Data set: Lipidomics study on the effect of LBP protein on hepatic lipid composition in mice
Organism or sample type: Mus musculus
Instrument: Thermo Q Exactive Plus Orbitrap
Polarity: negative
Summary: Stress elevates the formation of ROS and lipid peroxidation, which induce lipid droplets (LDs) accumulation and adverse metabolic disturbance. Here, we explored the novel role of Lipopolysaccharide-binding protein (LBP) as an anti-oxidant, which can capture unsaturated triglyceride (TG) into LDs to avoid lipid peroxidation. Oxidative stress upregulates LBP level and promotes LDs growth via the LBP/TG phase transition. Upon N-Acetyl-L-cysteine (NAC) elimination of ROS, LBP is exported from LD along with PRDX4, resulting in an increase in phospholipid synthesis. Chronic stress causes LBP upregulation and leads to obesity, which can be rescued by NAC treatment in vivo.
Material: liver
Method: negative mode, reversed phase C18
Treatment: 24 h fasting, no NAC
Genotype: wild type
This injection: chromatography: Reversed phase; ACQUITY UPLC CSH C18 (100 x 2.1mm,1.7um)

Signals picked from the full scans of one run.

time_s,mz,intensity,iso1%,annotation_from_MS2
638,730.5402,2.8e6,47,PE 35:1; C40H78NO8P [M-H]-
641,750.5446,7.8e7,49,C43H77NO7P-
641,700.5291,4.9e6,45,C39H76NO7P [M-H]-
642,780.5552,4.4e7,49,
642,776.5604,1.0e7,50,C45H80NO7P [M-H]-
642,686.5733,1.7e6,54,C43H76NO5-
645,1159.7201,1.7e6,67,
648,806.5926,2.9e7,47,
648,829.6450,1.8e7,52,C46H90N2O8P-
648,1468.8896,2.2e6,86,
650,803.6290,3.9e7,50,SM 38:1;O2; C43H87N2O6P [M+HCOO]-
650,731.5280,2.0e6,44,
652,1185.7357,1.5e7,70,
652,752.5598,1.1e7,46,
653,832.6079,7.5e7,49,
653,778.5750,2.1e6,52,C45H82NO7P [M-H]-
653,900.5947,1.9e6,47,
654,756.5553,1.3e7,47,PE 37:2; C42H80NO8P [M-H]-
654,726.5448,8.4e6,44,C41H78NO7P [M-H]-
656,794.5712,5.2e7,51,
656,818.5713,7.9e6,48,PE 42:6; C47H82NO8P [M-H]-
656,882.6233,6.9e6,57,PC 40:4; C48H88NO8P [M+HCOO]-
657,855.6601,4.2e7,55,SM 42:3;O2; C47H91N2O6P [M+HCOO]-
660,829.6449,1.3e7,53,C46H90N2O8P-
662,766.5396,2.5e7,46,
662,681.5125,9.2e6,41,
662,742.5399,8.3e6,44,
662,790.5397,6.6e6,47,C45H78NO8P [M-H]-
662,762.5083,5.2e6,51,PE 38:6; C43H74NO8P [M-H]-
662,820.5860,4.6e6,49,
662,680.5156,2.2e6,-,
662,738.5090,1.9e6,47,PE 36:4; C41H74NO8P [M-H]-
662,627.4771,1.8e6,43,
664,637.5058,6.0e6,38,
664,764.5610,2.4e6,54,
664,888.6177,2.3e6,112,
664,592.3651,2.1e6,73,
664,1207.7179,1.8e6,64,
665,610.5415,2.7e8,41,C37H72NO5-
665,600.5140,1.5e7,40,
665,728.5603,1.4e7,44,
665,564.5365,6.5e6,33,
665,627.5325,3.9e6,34,
666,776.5605,9.0e6,54,C45H80NO7P [M-H]-
667,718.5398,1.8e7,45,PE 34:0; C39H78NO8P [M-H]-
667,663.5212,9.2e6,46,
669,858.6235,8.3e6,51,PC 38:2; C46H88NO8P [M+HCOO]-
669,901.6263,2.2e6,116,
670,707.5285,8.8e6,41,
670,752.5600,7.3e6,48,C43H80NO7P [M-H]-
670,653.4924,2.3e6,40,
670,782.5703,2.3e6,46,
670,706.5316,2.1e6,-,
670,767.6047,1.8e6,42,
671,744.5553,9.6e7,46,
671,265.1478,1.7e6,-,
672,770.5709,1.7e7,47,PE 38:2; C43H82NO8P [M-H]-
672,812.5427,2.4e6,55,
674,636.5578,1.9e7,44,C39H74NO5-
674,820.5862,5.9e6,49,PE 42:5; C47H84NO8P [M-H]-
675,794.5710,5.7e7,50,
675,662.5736,1.5e7,47,C41H76NO5-
675,800.6259,4.5e6,54,C45H86NO10-
675,626.5292,2.8e6,-,
675,764.5603,2.6e6,43,
675,652.5450,2.5e6,-,
675,778.5766,2.4e6,54,
675,653.5480,2.2e6,49,
675,790.5974,1.9e6,52,
676,862.5585,2.0e6,47,
679,1482.9052,6.1e6,83,
681,852.6572,2.8e6,53,C49H90NO10-
682,843.6605,1.9e7,52,SM 41:2;O2; C46H91N2O6P [M+HCOO]-
682,688.5889,1.2e7,48,
682,678.5602,2.8e6,54,
682,705.5792,2.1e6,45,
682,875.6865,2.0e6,57,
685,817.6448,2.1e7,50,C45H90N2O8P-
685,828.5928,2.3e6,57,
685,849.6708,1.7e6,52,C46H94N2O9P-
688,802.5759,1.7e7,52,C47H81NO7P-
689,778.5761,1.7e7,54,C45H81NO7P-
689,890.6402,1.9e6,48,
690,612.5577,8.9e6,41,
690,602.5295,2.1e6,42,
697,1187.7500,4.8e6,65,
699,804.5922,5.4e6,52,C47H83NO7P-
699,650.5739,2.7e6,45,C40H76NO5-
699,868.6442,1.8e6,53,
700,780.5915,3.1e6,51,
701,624.5577,1.5e7,43,C38H74NO5-
701,614.5290,4.7e6,43,
701,641.5482,2.9e6,41,
707,666.5607,2.0e6,55,
708,778.5761,1.8e7,50,C45H82NO7P [M-H]-
708,676.5890,5.8e6,45,C42H78NO5-
708,728.5605,2.9e6,46,C41H79NO7P-
710,650.5738,2.4e6,47,C40H76NO5-
710,814.6419,1.8e6,54,C46H88NO10-
711,1016.7271,5.4e6,62,C55H102NO15-
713,834.6240,1.9e6,55,
714,857.6753,2.7e8,54,C48H94N2O8P-
714,1670.3525,5.8e6,116,
714,925.6639,4.5e6,56,C49H95N2NaO10P-
714,797.6520,3.4e6,48,
714,214.4189,3.1e6,16,
714,860.6383,2.1e6,53,
717,990.7112,5.0e6,53,C53H100NO15-
717,1644.3372,3.5e6,107,
717,733.5446,1.9e6,41,
718,831.6602,2.6e8,52,
718,1618.3205,4.3e6,109,
718,771.6367,4.2e6,47,
718,207.9150,2.9e6,15,
718,689.5361,2.2e6,42,
719,780.5917,8.9e6,51,
719,766.5399,5.0e6,-,
719,683.5283,4.5e6,43,
719,899.6474,3.4e6,62,
719,762.5086,3.0e6,44,PE 38:6; C43H74NO8P [M-H]-
719,790.5397,2.0e6,56,C45H78NO8P [M-H]-
722,754.5758,3.6e6,42,C43H82NO7P [M-H]-
724,709.5441,7.6e6,44,
724,638.5735,4.3e6,41,
724,665.5369,3.4e6,43,
724,293.1758,2.0e6,21,C17H25O4-
724,844.6523,1.8e6,53,C47H90NO11-
725,626.5737,2.0e6,42,C38H76NO5-
728,769.6233,5.1e6,48,
730,696.6152,2.2e6,45,
732,756.5916,4.3e6,46,C43H84NO7P [M-H]-
733,664.5888,1.4e8,46,C41H78NO5-
733,654.5607,1.7e7,-,
733,772.5866,1.6e7,48,PE 38:1; C43H84NO8P [M-H]-
733,681.5793,6.1e6,-,
733,743.6079,3.6e6,49,C42H84N2O6P-
733,746.5709,2.2e6,37,
733,618.5834,2.2e6,41,C40H76NO3-
733,732.5769,1.9e6,47,C42H79NNaO7-
735,638.5732,1.6e8,43,
735,628.5449,2.4e7,39,
735,655.5639,1.5e7,44,
735,592.5679,2.8e6,46,
736,706.5607,3.2e6,46,
736,752.5508,2.2e6,56,
737,854.6731,2.5e7,54,C49H92NO10-
737,844.6445,2.6e6,-,
737,922.6611,2.6e6,51,
739,859.6901,5.1e6,55,
740,690.6042,1.8e8,47,C43H80NO5-
740,680.5762,1.1e7,-,
740,707.5947,7.1e6,44,
740,682.5757,4.2e6,41,
740,758.5921,4.1e6,52,C44H81NNaO7-
740,804.5818,3.1e6,61,
741,828.6578,3.2e7,53,
741,896.6442,2.6e6,54,
741,644.5991,2.2e6,55,C42H78NO3-
743,818.6294,1.8e6,44,
744,664.5891,7.4e7,46,C41H78NO5-
744,654.5607,6.4e6,-,
744,833.6755,5.0e6,48,C46H94N2O8P-
744,732.5767,3.3e6,44,
744,778.5663,2.1e6,61,
744,656.5586,2.1e6,46,
747,871.6917,4.2e6,49,
748,1004.7271,2.5e6,56,C54H102NO15-
751,877.7022,2.6e6,52,
752,845.6755,1.1e8,54,C46H93N2O6P [M+HCOO]-
752,913.6637,4.7e6,56,
752,1646.3520,1.8e6,107,
752,785.6521,1.7e6,48,
759,640.5891,8.3e6,45,C39H78NO5-
762,710.6308,9.2e6,48,C43H84NO6-
762,700.6021,2.1e6,47,
764,678.6043,5.8e7,47,C42H80NO5-
764,695.5946,4.5e6,47,
764,746.5923,3.4e6,45,C43H81NNaO7-
764,692.6202,3.3e6,45,
766,668.5764,8.4e6,63,
766,684.6150,5.3e6,43,C41H82NO6-
766,792.5823,3.0e6,59,
769,652.5890,5.0e7,45,
769,642.5607,8.4e6,43,
769,766.5679,2.9e6,55,
770,720.5764,3.5e6,47,
773,704.6209,1.8e6,49,C44H82NO5-
774,842.6733,1.3e7,51,C48H92NO10-
775,847.6912,2.0e6,51,C47H96N2O8P-
777,678.6044,4.8e7,46,C42H80NO5-
777,668.5764,8.7e6,-,
777,695.5947,5.2e6,45,
777,670.5752,3.3e6,39,
777,746.5923,2.8e6,50,C43H81NNaO7-
777,792.5825,1.8e6,64,
778,1018.7425,6.7e6,62,C55H104NO15-
782,927.6795,5.6e6,54,C49H97N2NaO10P-
782,799.6675,2.6e6,55,
784,859.6911,2.0e8,53,
784,1674.3840,4.0e6,105,
